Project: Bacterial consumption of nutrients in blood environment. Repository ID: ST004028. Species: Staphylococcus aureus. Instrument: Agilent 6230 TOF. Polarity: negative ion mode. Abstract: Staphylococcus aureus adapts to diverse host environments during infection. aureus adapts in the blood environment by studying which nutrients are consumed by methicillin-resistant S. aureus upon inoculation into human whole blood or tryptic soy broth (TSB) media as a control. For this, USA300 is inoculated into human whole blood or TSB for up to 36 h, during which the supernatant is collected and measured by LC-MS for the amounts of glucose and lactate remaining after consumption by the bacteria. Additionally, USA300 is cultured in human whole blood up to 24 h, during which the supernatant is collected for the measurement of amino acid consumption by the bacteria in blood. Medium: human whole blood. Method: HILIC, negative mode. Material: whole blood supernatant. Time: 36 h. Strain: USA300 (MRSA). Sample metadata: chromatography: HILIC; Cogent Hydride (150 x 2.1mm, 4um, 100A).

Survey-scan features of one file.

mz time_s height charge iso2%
331.653 48 6.1e4 - -
294.686 48 6.0e4 - -
296.685 48 5.6e4 - -
510.252 48 5.5e4 - -
329.656 48 5.2e4 - -
396.083 50 2.0e5 1 107
285.706 50 1.1e5 - -
465.303 50 4.0e4 1 -
288.914 50 4.0e4 - -
290.911 50 3.8e4 - -
250.737 51 1.3e5 - -
485.281 51 1.2e5 1 7
287.703 51 9.9e4 - -
252.734 51 9.5e4 - -
248.739 51 6.1e4 - -
283.709 51 4.8e4 - -
222.764 51 4.5e4 - -
153.017 51 4.4e4 - -
206.787 53 1.9e5 - -
289.993 53 1.8e5 - -
254.879 53 1.3e5 - -
204.790 53 1.2e5 - -
999.920 53 1.2e5 1 108
256.876 53 1.1e5 - -
260.054 53 1.1e5 1 -
287.995 53 9.5e4 1 -
541.251 53 9.0e4 1 -
291.991 53 8.9e4 - -
208.784 53 8.5e4 - -
539.252 53 8.0e4 1 -
224.761 53 3.7e4 - -
176.901 54 3.0e5 1 104
241.756 54 2.1e5 - -
243.753 54 1.4e5 - -
239.759 54 1.1e5 - -
495.303 54 6.2e4 1 -
245.751 54 3.9e4 - -
134.948 55 3.2e5 - -
982.990 55 1.4e5 1 -
257.937 55 9.0e4 - -
